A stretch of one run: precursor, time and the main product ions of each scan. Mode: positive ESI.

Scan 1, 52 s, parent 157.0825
[157.083,1000]
[112.088,162]
[97.062,155]
[120.988,93]
[145.821,84]
[137.910,80]
[139.048,78]
[110.054,77]
[136.034,76]
[147.055,76]
[141.093,73]
[113.959,72]
[146.043,70]
[111.081,69]
[140.075,69]
[140.960,68]
[125.963,66]
[143.984,66]

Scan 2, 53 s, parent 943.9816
[943.992,1000]
[372.950,322]
[436.984,322]
[627.574,303]
[315.088,289]
[578.559,280]
[825.379,280]
[573.968,261]
[432.880,246]
[713.597,242]
[572.857,232]
[673.413,223]
[626.921,218]
[324.060,208]
[502.460,204]
[694.146,199]
[817.353,199]
[503.152,194]

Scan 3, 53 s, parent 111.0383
[102.034,1000]
[97.009,927]
[100.037,634]
[88.022,545]
[96.008,512]
[99.012,512]
[100.013,504]
[111.041,488]
[97.030,439]
[100.955,382]
[79.015,366]
[101.087,366]
[103.061,211]
[99.957,146]
[101.057,57]

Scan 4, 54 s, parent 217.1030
[217.104,1000]
[153.096,139]
[156.100,137]
[143.999,135]
[175.053,135]
[97.028,130]
[193.007,128]
[196.030,126]
[157.084,124]
[171.991,124]
[199.138,124]
[170.019,122]
[137.058,115]
[201.185,115]
[139.151,111]
[209.066,107]
[177.842,104]
[125.995,100]

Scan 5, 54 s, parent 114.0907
[114.088,1000]
[83.056,302]
[111.048,283]
[90.947,73]
[86.055,68]

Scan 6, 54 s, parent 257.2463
[257.246,1000]
[173.084,622]
[93.068,549]
[211.106,532]
[76.072,504]
[179.087,504]
[167.083,496]
[198.134,496]
[127.002,478]
[236.097,450]
[224.092,441]
[239.058,441]
[107.084,432]
[111.043,423]
[208.095,414]
[210.037,414]
[207.189,406]
[239.102,406]

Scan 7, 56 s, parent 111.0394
[109.023,1000]
[96.010,975]
[91.023,899]
[79.021,886]
[97.030,886]
[84.959,823]
[99.015,810]
[109.043,759]
[88.026,734]
[97.001,696]
[111.037,684]
[87.002,595]
[84.079,544]
[93.066,494]
[106.012,392]
[81.946,342]
[100.135,329]
[83.000,316]

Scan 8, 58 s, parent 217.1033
[217.104,1000]
[168.055,114]
[178.076,106]
[189.120,103]
[176.090,99]
[198.039,93]
[173.081,88]
[125.092,85]
[135.923,82]
[125.985,81]
[205.043,81]
[156.984,78]
[165.049,71]
[171.037,71]
[147.115,69]
[188.926,69]
[189.047,68]
[134.099,67]

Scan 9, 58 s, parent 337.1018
[337.101,1000]
[290.104,415]
[193.093,311]
[325.718,305]
[232.958,299]
[85.032,293]
[314.099,293]
[246.987,287]
[248.974,268]
[112.947,262]
[303.122,262]
[215.051,250]
[188.074,244]
[335.196,183]
[199.062,177]
[244.084,146]
[294.040,116]
[328.298,116]

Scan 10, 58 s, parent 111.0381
[88.023,1000]
[79.017,398]
[100.011,261]
[83.052,246]
[99.011,243]
[79.000,239]
[91.025,232]
[87.001,228]
[100.033,225]
[109.039,210]
[111.035,196]
[84.007,185]
[99.941,105]

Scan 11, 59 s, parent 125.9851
[84.960,1000]
[84.981,967]
[123.037,848]
[115.023,804]
[109.029,728]
[114.067,707]
[125.986,663]
[97.028,598]
[97.985,554]
[99.084,554]
[107.092,543]
[108.960,489]
[116.001,424]
[85.017,337]
[116.922,315]

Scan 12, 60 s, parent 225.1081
[143.960,1000]
[161.978,568]
[109.064,508]
[166.079,500]
[189.035,500]
[202.022,491]
[209.089,483]
[187.027,449]
[222.053,441]
[215.077,432]
[181.049,415]
[179.041,407]
[204.012,407]
[124.036,398]
[129.072,398]
[171.962,398]
[183.018,398]
[207.057,398]

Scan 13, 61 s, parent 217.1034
[217.102,1000]
[192.099,77]
[199.099,75]
[127.038,71]
[95.081,63]
[162.949,61]
[176.037,61]
[190.013,61]
[201.013,59]
[167.016,58]
[135.052,55]
[106.034,53]
[115.036,53]
[171.968,53]
[183.106,52]
[105.031,51]
[205.065,51]
[178.991,49]

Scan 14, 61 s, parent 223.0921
[223.092,1000]
[118.014,244]
[209.069,234]
[217.964,215]
[190.115,202]
[109.043,179]
[204.049,173]
[195.960,169]
[98.967,166]
[167.109,166]
[201.182,163]
[117.023,160]
[178.041,156]
[181.081,156]
[179.060,153]
[198.975,153]
[113.969,150]
[197.079,150]

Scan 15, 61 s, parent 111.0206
[88.019,1000]
[109.020,577]
[88.873,460]
[100.031,460]
[96.009,453]
[87.003,445]
[97.007,431]
[99.012,431]
[102.031,423]
[79.014,409]
[91.025,409]
[101.059,285]
[99.884,80]

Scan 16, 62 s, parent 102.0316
[88.022,1000]
[79.017,421]
[84.960,404]
[100.036,358]
[97.028,339]
[91.023,188]
[79.108,139]
[78.942,134]
[99.896,93]
[99.860,44]

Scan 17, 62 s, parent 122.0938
[82.025,1000]
[102.031,1000]
[106.075,968]
[88.020,873]
[84.957,698]
[91.069,492]
[79.016,460]
[93.076,365]
[111.037,349]
[100.097,302]
[100.861,286]
[88.068,270]

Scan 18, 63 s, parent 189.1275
[125.103,1000]
[189.124,864]
[171.066,840]
[84.960,827]
[182.063,827]
[159.045,778]
[146.060,728]
[173.967,728]
[125.986,716]
[127.103,704]
[149.962,704]
[161.065,692]
[170.057,679]
[137.053,630]
[143.996,630]
[162.054,580]
[142.063,555]
[97.985,543]

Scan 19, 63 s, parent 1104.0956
[183.101,1000]
[943.984,367]
[282.919,357]
[666.988,311]
[181.083,286]
[523.072,275]
[559.988,275]
[356.148,271]
[384.948,255]
[393.338,250]
[849.915,235]
[785.940,230]
[665.026,224]
[635.988,219]
[165.090,214]
[184.069,199]
[369.082,194]
[315.063,173]

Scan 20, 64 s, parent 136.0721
[136.071,1000]
[123.081,472]
[97.985,451]
[118.997,444]
[121.014,437]
[74.938,394]
[126.039,387]
[113.963,296]

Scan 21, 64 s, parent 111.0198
[100.014,1000]
[99.010,734]
[96.007,716]
[100.031,651]
[97.028,624]
[84.944,550]
[87.003,550]
[98.005,486]
[88.025,449]
[108.141,330]
[106.036,165]
[99.939,138]
[106.120,128]
[104.035,119]

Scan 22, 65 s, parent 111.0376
[79.018,1000]
[88.025,964]
[88.008,916]
[100.025,916]
[106.032,904]
[97.026,855]
[102.033,855]
[101.011,819]
[87.002,795]
[87.979,747]
[99.008,723]
[100.012,699]
[109.016,699]
[109.035,699]
[97.005,650]
[82.998,639]
[103.946,639]
[95.054,614]

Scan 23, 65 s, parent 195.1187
[136.075,1000]
[177.055,657]
[191.030,657]
[152.958,588]
[154.966,569]
[182.047,569]
[89.061,549]
[169.044,549]
[133.084,510]
[151.029,510]
[130.043,480]
[195.122,471]
[176.037,461]
[149.052,451]
[117.019,441]
[172.976,431]
[148.965,412]
[147.997,392]

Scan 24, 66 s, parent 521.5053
[498.489,1000]
[265.069,463]
[365.111,436]
[442.485,429]
[395.476,423]
[398.959,423]
[188.065,416]
[230.160,409]
[241.105,403]
[498.991,403]
[229.939,389]
[337.123,389]
[238.953,362]
[306.865,356]
[433.306,356]
[481.152,356]
[95.087,349]
[345.117,335]

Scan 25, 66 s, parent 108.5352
[98.512,1000]
[106.537,540]
[89.503,468]
[87.005,371]
[83.918,48]

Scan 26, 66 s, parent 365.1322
[365.136,1000]
[155.030,595]
[276.058,537]
[167.032,529]
[205.082,504]
[281.174,496]
[325.071,496]
[251.127,463]
[253.048,455]
[188.065,446]
[223.104,438]
[287.071,438]
[180.982,430]
[167.099,421]
[263.064,413]
[345.062,413]
[237.141,405]
[173.959,397]

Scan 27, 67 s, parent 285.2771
[183.101,1000]
[217.049,904]
[181.154,863]
[85.102,822]
[103.074,822]
[177.052,822]
[86.105,809]
[181.082,809]
[114.088,781]
[173.011,781]
[179.929,781]
[203.035,767]
[90.978,754]
[97.099,712]
[149.982,712]
[242.055,699]
[244.012,685]
[254.069,658]

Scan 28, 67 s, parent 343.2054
[183.100,1000]
[105.041,631]
[199.071,559]
[220.047,549]
[325.150,478]
[163.089,469]
[237.068,469]
[255.956,469]
[211.056,459]
[317.207,441]
[157.081,432]
[164.087,432]
[309.201,432]
[258.085,423]
[169.016,414]
[341.262,414]
[185.078,387]
[211.036,378]

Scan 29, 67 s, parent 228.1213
[151.120,1000]
[133.102,909]
[210.115,896]
[163.964,870]
[91.031,818]
[202.965,818]
[211.132,805]
[193.115,792]
[103.946,779]
[178.060,766]
[185.002,766]
[127.973,753]
[129.971,740]
[171.058,688]
[143.035,675]
[198.919,636]
[199.064,623]
[169.116,597]

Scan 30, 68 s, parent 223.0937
[120.080,1000]
[223.097,589]
[189.123,371]
[208.960,365]
[159.940,315]
[180.116,289]
[163.104,279]
[199.065,279]
[157.081,269]
[211.146,264]
[183.105,259]
[165.014,254]
[121.080,249]
[164.079,244]
[116.998,239]
[198.953,239]
[175.045,208]
[163.929,203]

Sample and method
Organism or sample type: Homo sapiens
Instrument: maXis
Sample: time: 4 months after first collection (Time2); method: maXis Impact, ESI positive; material: hand skin swab; extract: ethanol-water (1:1)
Dataset: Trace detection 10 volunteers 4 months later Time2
